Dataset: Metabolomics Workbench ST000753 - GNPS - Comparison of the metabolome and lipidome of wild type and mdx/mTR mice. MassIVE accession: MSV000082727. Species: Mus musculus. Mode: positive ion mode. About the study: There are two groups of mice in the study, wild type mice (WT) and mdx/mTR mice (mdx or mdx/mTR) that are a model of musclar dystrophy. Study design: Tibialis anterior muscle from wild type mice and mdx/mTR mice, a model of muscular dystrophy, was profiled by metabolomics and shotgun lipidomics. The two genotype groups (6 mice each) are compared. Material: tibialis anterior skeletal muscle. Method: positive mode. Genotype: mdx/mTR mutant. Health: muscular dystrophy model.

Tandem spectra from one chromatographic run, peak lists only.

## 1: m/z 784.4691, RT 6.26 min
86.0978   2
125.0001   6
184.0733   100
185.0763   52
186.0781   26
782.0749   11

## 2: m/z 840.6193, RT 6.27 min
184.0740   2
655.5609   1
699.5370   100
782.5739   17

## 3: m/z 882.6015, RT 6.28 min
184.0737   10
605.5525   30
697.5181   1
699.5350   1
782.5682   14
865.5759   3
882.6011   100

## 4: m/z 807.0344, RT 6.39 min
86.0975   2
125.0000   4
184.0734   100
185.0758   3
623.5012   2
807.0451   2

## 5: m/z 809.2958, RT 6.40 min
86.0979   3
125.0001   8
184.0730   100
185.0757   34
807.0063   12

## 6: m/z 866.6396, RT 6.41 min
184.0735   9
681.5829   2
725.5517   56
808.5867   100

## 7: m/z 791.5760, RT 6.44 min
124.9996   1
184.0729   23
185.0759   8
339.2905   1
480.3430   1
481.3496   1
550.3309   1
551.3327   3
606.5557   5
649.5210   8
650.5225   60
789.0500   3
791.5736   100

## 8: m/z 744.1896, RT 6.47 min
184.0720   4
575.4990   14
601.5166   10
601.5447   2
602.5220   51
603.5262   100
726.6055   1

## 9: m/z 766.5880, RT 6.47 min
184.0729   1
203.1791   1
265.2522   1
269.2262   1
313.2718   1
330.2797   2
339.2894   13
356.2950   1
387.2890   1
623.5229   2
625.5180   100
764.0920   2

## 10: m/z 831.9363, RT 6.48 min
124.9998   2
184.0723   100
185.0763   4
490.2694   6
626.5273   4
647.5162   3
648.4994   26
690.5497   2
731.5942   4
748.5674   3
771.4695   2
771.5244   2
772.4909   23
773.5094   2
773.5596   2
773.5891   5
806.5785   3
807.5877   2
808.5840   2
820.5918   2
821.5911   3
828.5435   3
829.9211   2
829.9578   2

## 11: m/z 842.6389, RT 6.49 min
184.0727   9
657.5729   5
659.5012   5
701.5502   100
783.4897   6
784.5849   83

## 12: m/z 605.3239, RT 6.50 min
117.0103   4
121.1042   1
233.1883   1
337.2813   2
338.2787   4
339.2945   1
347.1645   1
347.1736   1
360.2632   1
403.2273   1
441.2802   2
441.3079   1
575.3057   40
588.4653   2
603.3954   4
605.3190   100

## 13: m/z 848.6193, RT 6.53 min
184.0727   15
185.0764   1
649.5229   1
788.4854   2
788.5215   1
789.4684   1
790.5771   76
834.6133   1
848.6128   100

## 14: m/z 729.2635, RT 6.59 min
184.0703   100
563.5112   8

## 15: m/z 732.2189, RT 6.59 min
86.0974   2
125.0000   3
184.0732   100
185.0760   15
713.5968   1
714.5988   4
730.2729   2

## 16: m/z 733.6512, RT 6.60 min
86.0971   1
124.9998   3
184.0732   100
185.0761   39
186.0777   15
715.6035   8
731.2732   4

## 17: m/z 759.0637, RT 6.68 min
86.0967   2
125.0012   3
184.0732   100
185.0768   5
478.3301   1
496.3398   2
504.3524   1
552.5096   1
573.4802   2
599.5031   2
600.5116   2
697.4887   2
698.4849   1
723.4742   2
723.4995   2
734.5682   23
735.5756   18
756.5497   26
757.1550   1
757.5603   24
759.0645   13

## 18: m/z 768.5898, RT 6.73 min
184.0733   16
627.5345   43
760.5856   2
768.5826   100

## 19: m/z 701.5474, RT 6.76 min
266.2845   3
267.2884   3
279.2703   3
280.2725   3
311.2574   2
313.2752   16
314.2786   15
337.2746   80
338.2782   100
364.2593   47
365.2654   40
388.2624   8
389.2666   11
438.2990   2
460.2834   6
461.2868   7
559.5158   5
560.5140   58
683.5322   5

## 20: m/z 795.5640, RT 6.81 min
184.0730   24
185.0758   4
651.5347   2
652.5369   21
653.5428   20
654.5457   100
793.0574   2

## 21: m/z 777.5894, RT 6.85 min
184.0725   2
292.2986   3
293.3047   2
387.2895   82
388.2935   100
390.2787   47
391.2798   43
464.3143   2
510.2958   6
511.3030   10
635.5475   5
636.5440   64
759.5338   2
759.5590   5
775.0789   2

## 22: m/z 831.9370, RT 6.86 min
184.0736   100
185.0714   9
185.0952   5
367.1864   4
369.2122   9
648.4791   9
649.5137   43
748.5962   22
773.5770   19
786.5949   21
810.6044   13
810.6345   3
811.6093   29
811.6455   6

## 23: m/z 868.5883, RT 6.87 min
184.0727   9
727.5620   11
810.6022   100

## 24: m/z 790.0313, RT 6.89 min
124.9975   5
184.0730   100
185.0764   43
186.0788   28
187.0795   4
605.5455   4
649.5244   12
786.5961   20
786.6194   5
787.0929   7

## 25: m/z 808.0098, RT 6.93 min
86.0979   2
124.9987   3
184.0739   100
185.0752   11
603.5369   2
625.5161   11
652.5383   19
653.5532   3
666.5571   3
749.5117   10
749.5870   2
786.6006   14
787.5950   12
787.6309   5
788.6127   8

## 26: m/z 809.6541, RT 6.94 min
184.0736   100
185.0767   7
604.5402   4
625.5211   3
626.5236   14
750.5103   26
786.6053   7

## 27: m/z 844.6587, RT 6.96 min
184.0729   10
659.5977   3
703.5649   6
786.6020   100
844.6507   24

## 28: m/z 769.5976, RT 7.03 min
341.3055   9
342.3095   9
627.5356   14
628.5383   100

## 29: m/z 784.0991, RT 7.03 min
184.0731   100
185.0733   8
186.0780   4
629.5699   3
642.5557   4
724.5135   4
725.4815   4
774.6097   6
782.0914   3

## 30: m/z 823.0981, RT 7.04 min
125.0047   6
170.0543   3
184.0711   84
185.0761   12
605.5375   4
627.5411   5
653.5131   6
653.5499   100
653.5860   10
654.5554   84
676.5524   4
681.5819   78
681.6235   8
682.5504   12
682.5967   32
749.5237   11
750.4964   6
764.6076   4
786.6075   66
787.6049   46
787.6549   7
789.4821   6
792.5486   4
800.5354   4
808.5901   62
809.5847   46
810.5823   4
823.0908   55
